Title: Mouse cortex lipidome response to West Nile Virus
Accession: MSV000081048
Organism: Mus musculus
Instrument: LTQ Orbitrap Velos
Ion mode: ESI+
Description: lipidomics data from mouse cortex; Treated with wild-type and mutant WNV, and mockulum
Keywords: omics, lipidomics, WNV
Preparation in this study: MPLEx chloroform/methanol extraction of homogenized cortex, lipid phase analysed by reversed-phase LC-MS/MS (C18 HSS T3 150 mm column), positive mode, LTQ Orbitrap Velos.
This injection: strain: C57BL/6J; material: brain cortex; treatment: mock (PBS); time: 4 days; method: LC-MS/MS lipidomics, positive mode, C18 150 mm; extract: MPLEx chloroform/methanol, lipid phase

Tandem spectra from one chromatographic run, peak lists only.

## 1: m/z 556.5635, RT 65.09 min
strong (>30%): 199.1218 395.4053 539.5048
medium (5-30%): 185.1536 255.2906 283.3112 311.3828 423.5113 538.5234
weak (<5%): 171.0948 480.6947 493.4988 520.4927 537.0883

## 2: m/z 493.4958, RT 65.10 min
strong (>30%): 439.5328 440.4986
medium (5-30%): 419.4258 420.4638
weak (<5%): 403.4762

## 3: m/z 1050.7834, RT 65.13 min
strong (>30%): 400.3165 526.4912 764.7053
medium (5-30%): 428.3718 446.4929 474.3915 544.3923 746.5638 766.6310 867.9686 991.6425 992.6918 1016.0002 1032.8595

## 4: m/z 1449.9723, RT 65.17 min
strong (>30%): 600.6133 601.5995 602.6409 847.6066 848.5653 849.6490 850.5920 872.5806 873.6201 874.5835 875.5065 876.6383 877.5861 1431.3303

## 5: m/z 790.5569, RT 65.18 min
strong (>30%): 183.9503 605.6613 628.5408 649.5441 682.5695 692.4885 718.6283 747.5541 772.7571
medium (5-30%): 347.2591 443.2824 496.1909 610.6455 774.2629

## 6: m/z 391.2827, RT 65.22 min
strong (>30%): 209.0108 279.2122 327.3929 331.0608 355.4108 373.4330 374.1118
medium (5-30%): 97.1132 148.9589 159.1720 164.9923 177.0876 249.3049

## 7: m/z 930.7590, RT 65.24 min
strong (>30%): 911.7498 912.8997
medium (5-30%): 307.1656 505.4473 573.5328 625.4566 663.2819 674.6352 781.1771 805.9882 843.6550 871.8898 888.7238 903.6409

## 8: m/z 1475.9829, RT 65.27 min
strong (>30%): 600.5104 849.4966 850.5667 851.5074 873.6427 874.5277 875.5256 876.6028 877.5944 900.5573
medium (5-30%): 602.5399 898.5424 899.4967 901.6589

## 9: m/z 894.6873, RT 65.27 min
strong (>30%): 146.9815 689.6431 711.6245
medium (5-30%): 184.0730 467.2522 835.6176 894.6916
weak (<5%): 265.2522

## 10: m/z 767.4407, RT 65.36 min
strong (>30%): 393.4310 750.0090
medium (5-30%): 265.0116 336.3668 340.0525 419.2952 425.9478 499.3258 514.7167 605.5475 626.4540 669.6018 695.3818 710.0450

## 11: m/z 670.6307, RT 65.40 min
strong (>30%): 385.3337 652.7366 653.6712 670.6288
medium (5-30%): 269.2024 361.3757 537.4990 573.5732 583.6979 607.5610 625.6243 635.7364 654.6561
weak (<5%): 612.4646

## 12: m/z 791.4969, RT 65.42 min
strong (>30%): 651.5300
medium (5-30%): 264.2905 418.4727 436.4909 612.7084 614.6903 630.8302
weak (<5%): 184.0738 323.0789 749.7368 762.6703 774.5757 775.4874

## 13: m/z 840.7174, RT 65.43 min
strong (>30%): 655.7279 822.9645
medium (5-30%): 208.0287 510.1237 633.6488 660.9038 678.8702 742.7469 751.8914 752.8440 777.8472 781.6925 782.7542 822.0680

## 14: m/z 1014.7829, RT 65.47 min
strong (>30%): 630.5465 996.7927
medium (5-30%): 607.5360 635.5435
weak (<5%): 385.2222 532.5721 550.5698 631.3030 746.5552

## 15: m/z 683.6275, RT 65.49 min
strong (>30%): 429.0863 665.7181 666.6684
medium (5-30%): 241.2206 269.3152 341.1538 355.2187 383.2415 410.3528 479.5473 480.5545 578.5937 638.4626 647.7223

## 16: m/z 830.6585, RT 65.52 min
strong (>30%): 689.7302
medium (5-30%): 577.3047 771.4526 812.9995
weak (<5%): 184.0071 547.2369 609.3448 628.6084 651.6089 660.0953 724.7018 749.6169 783.5493 813.7698

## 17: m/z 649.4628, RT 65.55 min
strong (>30%): 442.3370 443.3144 593.5200
medium (5-30%): 348.2188 386.2268 387.2355 441.3384 592.4603
weak (<5%): 339.2889 349.2393 363.2935 385.2544

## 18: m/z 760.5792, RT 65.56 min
strong (>30%): 184.0117
medium (5-30%): 369.3264 392.3093 742.7118
weak (<5%): 364.2365 619.6307 741.9135

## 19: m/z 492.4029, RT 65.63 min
strong (>30%): 447.3745
medium (5-30%): 237.1806 270.2048 402.2593 432.3346 439.4474 446.6945 474.8357 487.4174
weak (<5%): 141.1494 168.2023 261.1786 437.3488 451.1165

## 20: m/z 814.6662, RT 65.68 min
strong (>30%): 756.3365
medium (5-30%): 673.6702 757.3289 796.8781
weak (<5%): 652.8459 758.3013 771.7146 782.7698 795.9286

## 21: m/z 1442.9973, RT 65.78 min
strong (>30%): 597.6698 837.6938 875.8232 876.5211 1335.2977 1392.7214 1424.3983 1425.5322
medium (5-30%): 460.4847 801.5303 839.5459 847.6174 858.4648 1420.9158

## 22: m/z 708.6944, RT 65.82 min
strong (>30%): 495.2648 551.3278 607.3901
medium (5-30%): 663.4529
weak (<5%): 439.2029

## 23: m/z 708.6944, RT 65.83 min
strong (>30%): 663.5298 664.4944
medium (5-30%): 607.6281 608.4618 632.9064 650.7507 690.7753 691.7969
weak (<5%): 391.7910 435.3485 521.6085 581.9175 611.6282 665.1503

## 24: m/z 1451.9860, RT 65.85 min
strong (>30%): 850.5812 851.5684 875.5719 876.5483 877.6893
medium (5-30%): 575.6071 576.6443 577.5660 601.6574 602.7408 603.7052 848.7793 849.6104 879.6376

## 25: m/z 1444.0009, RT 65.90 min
strong (>30%): 675.4534 823.2999 838.6184 846.5433 855.7806 877.5613 895.5015 903.7200 1060.2963 1381.2562 1427.6422
medium (5-30%): 1139.8149 1383.7489

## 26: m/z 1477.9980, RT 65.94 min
strong (>30%): 850.5256 851.5548 852.5685 873.5626 874.6190 875.5708 876.6508 878.5724 879.5770 880.6002 899.6039 900.5930 901.4381 902.6069

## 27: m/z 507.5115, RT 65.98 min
strong (>30%): 453.5300
medium (5-30%): 433.5109
weak (<5%): 415.4978 435.4724

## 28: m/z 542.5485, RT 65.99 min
strong (>30%): 507.4835 524.5569 525.6511
medium (5-30%): 301.2737 402.4755 410.3081 421.1841 433.6658 471.3055 478.3062 482.3026 494.3499 497.2540 515.4633

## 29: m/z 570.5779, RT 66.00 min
strong (>30%): 199.0559 395.4354 409.4940 423.4947 553.5086
medium (5-30%): 185.0999 213.1576 507.5838 525.5630 534.8400 552.7000
weak (<5%): 479.5484 533.5777 554.5316

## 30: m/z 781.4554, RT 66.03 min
strong (>30%): 389.4493 407.3496 764.3799
medium (5-30%): 340.0152
weak (<5%): 683.7512 738.6495

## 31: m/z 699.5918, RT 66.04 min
strong (>30%): 357.2342 429.2966 681.6730
medium (5-30%): 269.2859 375.3585
weak (<5%): 167.1920

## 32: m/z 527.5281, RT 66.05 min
strong (>30%): 509.5432
medium (5-30%): 191.1070 215.2166 467.5093 471.2104 510.2380
weak (<5%): 271.3106 285.1720 320.2447 418.4401

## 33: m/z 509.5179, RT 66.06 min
strong (>30%): 455.4669
medium (5-30%): 434.4660 435.4493 454.4824
weak (<5%): 419.4426 437.4513

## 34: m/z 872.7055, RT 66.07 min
strong (>30%): 183.9957
medium (5-30%): 588.8354 598.6344 839.7527 854.3809 854.9933
weak (<5%): 560.5109 599.5537 627.6260 663.4419 688.0934 814.9427 836.2050 856.2432

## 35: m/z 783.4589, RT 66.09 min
strong (>30%): 407.4636 408.4173 409.4341 766.4620
medium (5-30%): 184.1006 340.0914 340.9606 342.0378 390.4359 391.4128 724.5929 765.3969
weak (<5%): 727.7087 764.2817

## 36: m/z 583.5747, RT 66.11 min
strong (>30%): 315.1520 443.5018 463.4639 481.3281 486.1632 510.5631 547.5001 566.6912
medium (5-30%): 507.6162 524.3021 526.9335

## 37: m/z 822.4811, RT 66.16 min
strong (>30%): 598.7137 640.2964 779.6818 781.3949 803.6390
medium (5-30%): 591.4585 616.7401 642.9413 648.4697 752.6353 764.6255 766.7316

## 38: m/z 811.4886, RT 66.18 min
strong (>30%): 184.1031 631.6653 649.7494 752.7748 768.8418
medium (5-30%): 403.4880 620.1346 623.8453 630.7578 651.2184 713.6592 754.1298 793.7507 794.7161

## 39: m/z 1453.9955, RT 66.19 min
strong (>30%): 578.0324 602.5206 603.4960 604.5610 850.6431 851.6412 852.5909 853.9475 876.5468 877.6793 878.6147 880.6211 1331.1569 1435.4734

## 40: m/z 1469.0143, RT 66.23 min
strong (>30%): 469.5149 825.3160 845.4954 867.2043 871.4493 872.5593 875.5186 876.7758 894.4714 903.5166 1113.5280 1139.0880 1220.6995 1451.4036

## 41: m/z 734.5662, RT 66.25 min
strong (>30%): 184.1030
medium (5-30%): 331.1546 372.9892 498.7874 615.7056 629.6254 674.3577 716.7931
weak (<5%): 255.1496 257.0374 323.2743 325.3207 496.3055

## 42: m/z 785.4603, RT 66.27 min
strong (>30%): 391.4687 407.4706 726.6406 729.1415 767.7960 768.5760
medium (5-30%): 185.0101 209.1879 393.4616 533.6317 601.3338 629.3645 743.9575 766.8933

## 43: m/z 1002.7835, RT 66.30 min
strong (>30%): 844.0287 942.8237 956.9590 957.7688 983.9235 984.8169 985.8760 987.0487 990.7222
medium (5-30%): 574.6355 850.7720 854.8013 922.1118 967.2216

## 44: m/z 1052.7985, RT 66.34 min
strong (>30%): 766.7391 993.7428
medium (5-30%): 416.4663 468.4371 526.3312 748.7085 869.8262 964.8876 994.4248 1005.0632 1034.9349
weak (<5%): 569.7114 742.9652 1008.3097

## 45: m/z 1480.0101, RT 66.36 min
strong (>30%): 875.4620 876.5431 877.5037 878.4613
medium (5-30%): 577.6223 601.5978 602.6220 603.6338 604.5673 851.0521 879.6249 901.5775 902.6799 904.5851

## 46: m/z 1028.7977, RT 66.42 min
strong (>30%): 607.9044 952.7777 968.7996 998.9775 1010.0697
medium (5-30%): 335.2176 591.4100 833.6918 894.1979 912.2070 941.2286 997.8615 1011.0635 1011.7058

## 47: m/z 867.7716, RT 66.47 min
strong (>30%): 687.7621 705.8375 867.7720
medium (5-30%): 472.3747 507.7235 686.8047 689.9142 704.9851 796.8848 849.9982
weak (<5%): 440.5163 688.8057 824.6248 851.0840

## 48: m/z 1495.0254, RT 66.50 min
strong (>30%): 853.5432 871.5404 872.5453 873.6470 875.5791 877.4038 879.4567 893.4846 895.6387 897.5682 898.6914 901.5912 919.5542
medium (5-30%): 623.4430

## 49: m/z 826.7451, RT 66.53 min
strong (>30%): 650.6558 737.5109 755.0248 798.9098 808.8541 810.0105 810.8250 817.6387 821.2336
medium (5-30%): 502.3869 573.3424 716.8269 763.3082 771.5137

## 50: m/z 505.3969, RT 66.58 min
strong (>30%): 283.1934 487.7264
medium (5-30%): 149.1844 252.9599 307.3782 349.4238 365.2874 375.2676 448.4705 449.4508 470.4460 477.7647 488.4377
weak (<5%): 112.1240

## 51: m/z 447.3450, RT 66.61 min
strong (>30%): 141.0807 289.0949
medium (5-30%): 99.1344 307.2437 429.4917
weak (<5%): 149.0382 403.1757

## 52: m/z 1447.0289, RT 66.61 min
strong (>30%): 849.5770 850.6395 871.4595 872.5399 1062.9517
medium (5-30%): 823.5291 836.6819 852.7329 853.6494 897.8794 898.6084 900.4910 1428.3297 1429.2439

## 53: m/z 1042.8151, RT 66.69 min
strong (>30%): 560.5756 658.5519
medium (5-30%): 310.3098 385.2729 640.5410
weak (<5%): 307.2986 542.5634 578.5856

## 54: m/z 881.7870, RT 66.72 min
strong (>30%): 257.2469 571.5787 854.2324 863.9382 879.8635
medium (5-30%): 278.8331 439.3683 443.3225 545.3140 599.3144 625.6057 655.6160 767.8770 778.2881

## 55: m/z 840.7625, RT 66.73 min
strong (>30%): 655.0287 822.7035 823.9669
medium (5-30%): 443.1274 575.3541 623.8655 633.6595 655.8147 660.7951 700.6421 709.4755 717.6406 767.7104 781.6335

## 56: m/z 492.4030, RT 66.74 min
strong (>30%): 236.2995 388.2231 404.2722 419.1473 437.1558
medium (5-30%): 238.1853 257.2125 305.1740 355.3589 403.4398 413.3354 428.4840 475.4876

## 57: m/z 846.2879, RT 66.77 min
strong (>30%): 149.0445 184.0730 221.0839 225.0424 239.0942
medium (5-30%): 167.0552 281.0503 295.1024 299.0612 355.0676 369.1235 423.3066 477.3534
weak (<5%): 209.0096

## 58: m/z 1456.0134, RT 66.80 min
strong (>30%): 850.4996 851.5195 852.5664 853.5934 877.5442 878.6526 879.5771 880.5409
medium (5-30%): 576.6025 603.6069 604.5503 605.6514 849.5929 1437.5225

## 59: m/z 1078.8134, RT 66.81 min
strong (>30%): 444.4367 651.6350 928.2051 1018.9176 1049.9030 1061.1394 1063.9783
medium (5-30%): 522.6882 748.7539 774.9717 956.3698 991.1531 1049.0186 1061.7465

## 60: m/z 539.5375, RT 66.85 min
strong (>30%): 521.5751
medium (5-30%): 467.5333 522.3694 539.5322
weak (<5%): 479.3770
